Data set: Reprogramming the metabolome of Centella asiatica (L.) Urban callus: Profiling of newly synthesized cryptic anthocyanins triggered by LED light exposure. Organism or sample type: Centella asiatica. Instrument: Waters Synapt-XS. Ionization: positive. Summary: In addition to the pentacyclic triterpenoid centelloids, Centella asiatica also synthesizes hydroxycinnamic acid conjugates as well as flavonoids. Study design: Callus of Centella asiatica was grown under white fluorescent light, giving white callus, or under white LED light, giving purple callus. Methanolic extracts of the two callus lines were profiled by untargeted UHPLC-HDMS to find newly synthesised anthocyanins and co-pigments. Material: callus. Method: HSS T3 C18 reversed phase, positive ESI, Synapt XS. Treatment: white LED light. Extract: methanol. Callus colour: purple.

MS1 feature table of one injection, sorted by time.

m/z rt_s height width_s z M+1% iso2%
499.183 532 2.7e2 1 - - -
445.200 532 2.0e2 3 - - -
443.191 532 3.7e2 2 - - -
499.159 533 3.9e2 2 - - -
943.411 533 1.8e2 2 - - -
309.232 533 2.4e2 3 - - -
943.388 533 2.0e2 2 - - -
165.106 534 4.7e2 3 - - -
454.179 534 3.3e2 2 - - -
425.243 534 1.8e2 6 1 37 -
439.259 534 1.8e2 5 - - -
181.101 534 2.5e2 2 - - -
447.213 534 2.4e2 1 - - -
469.162 534 2.2e2 1 - - -
566.231 534 2.1e2 3 - - -
425.229 534 2.1e2 2 - - -
469.153 535 2.3e2 1 - - -
191.011 535 2.3e2 3 - - -
280.121 535 2.4e2 4 - - -
187.143 535 3.0e2 13 - - -
437.268 536 1.9e2 3 - - -
158.110 536 1.8e2 2 - - -
722.198 536 2.9e2 3 1 42 -
158.975 536 2.0e2 8 - - -
437.281 536 2.4e2 2 - - -
455.153 537 4.7e2 3 - - -
465.139 537 5.4e2 3 1 22 -
224.149 537 3.3e2 9 - - -
477.144 537 3.0e2 2 - - -
360.220 537 1.8e2 3 - - -
437.145 537 3.6e2 3 - - -
417.200 537 1.9e2 2 - - -
460.190 537 1.8e2 2 1 44 -
195.081 537 2.9e2 3 - - -
417.207 537 2.3e2 3 - - -
195.085 537 3.6e2 3 - - -
280.115 537 2.2e2 3 - - -
415.193 538 5.5e2 3 - - -
410.239 538 4.7e2 2 - - -
467.134 538 2.4e2 2 - - -
443.190 538 2.0e2 1 - - -
326.236 538 1.8e2 4 - - -
191.008 538 2.3e2 7 - - -
517.275 538 1.8e2 3 - - -
404.183 538 5.3e2 2 - - -
200.006 539 3.6e2 10 - - -
354.316 539 2.7e2 10 - - -
174.143 540 2.2e2 21 - - -
475.200 540 2.0e2 2 - - -
309.232 540 3.0e2 8 - - -
280.120 540 2.7e2 2 - - -
179.085 540 2.1e2 2 - - -
200.006 541 4.5e2 12 - - -
447.160 541 2.7e2 3 - - -
360.228 541 2.6e2 4 - - -
158.110 541 1.8e2 3 - - -
360.221 542 2.4e2 6 - - -
354.309 542 2.6e2 5 - - -
409.208 542 2.5e2 2 - - -
426.235 542 5.2e2 3 - - -
451.211 543 1.9e2 1 - - -
415.195 543 2.5e2 3 - - -
470.207 543 2.6e2 2 1 45 -
393.148 544 1.9e2 2 - - -
331.168 544 1.8e2 2 - - -
309.104 544 1.8e2 3 - - -
224.146 544 3.3e2 3 - - -
280.122 544 3.0e2 6 - - -
276.148 544 2.5e2 1 - - -
199.198 544 2.3e2 6 - - -
722.199 544 2.3e2 3 - - -
171.116 544 2.0e2 2 - - -
187.143 545 2.6e2 4 - - -
445.197 545 2.2e2 1 - - -
475.219 545 4.1e2 2 1 44 -
171.163 546 3.8e2 39 - - -
328.250 546 3.0e2 3 - - -
431.195 546 2.5e2 3 - - -
193.102 546 2.2e2 2 - - -
446.215 546 2.0e2 2 - - -
567.328 547 3.6e2 2 1 38 -
290.114 547 2.9e2 3 - - -
280.128 547 2.2e2 2 - - -
231.071 547 2.0e2 2 - - -
475.200 547 2.0e2 1 - - -
409.145 548 2.5e2 2 - - -
290.109 548 2.9e2 3 - - -
374.146 548 2.2e2 2 - - -
415.197 548 2.1e2 1 - - -
224.149 548 3.5e2 4 - - -
372.227 548 2.9e2 1 1 40 -
389.174 548 2.3e2 2 - - -
229.163 548 2.3e2 4 - - -
280.120 549 3.0e2 11 - - -
354.316 549 2.8e2 11 - - -
445.206 550 4.7e2 5 - - -
325.137 550 3.9e2 3 1 27 -
158.111 550 1.8e2 6 - - -
290.172 550 2.3e2 3 - - -
243.133 551 4.4e2 2 - - -
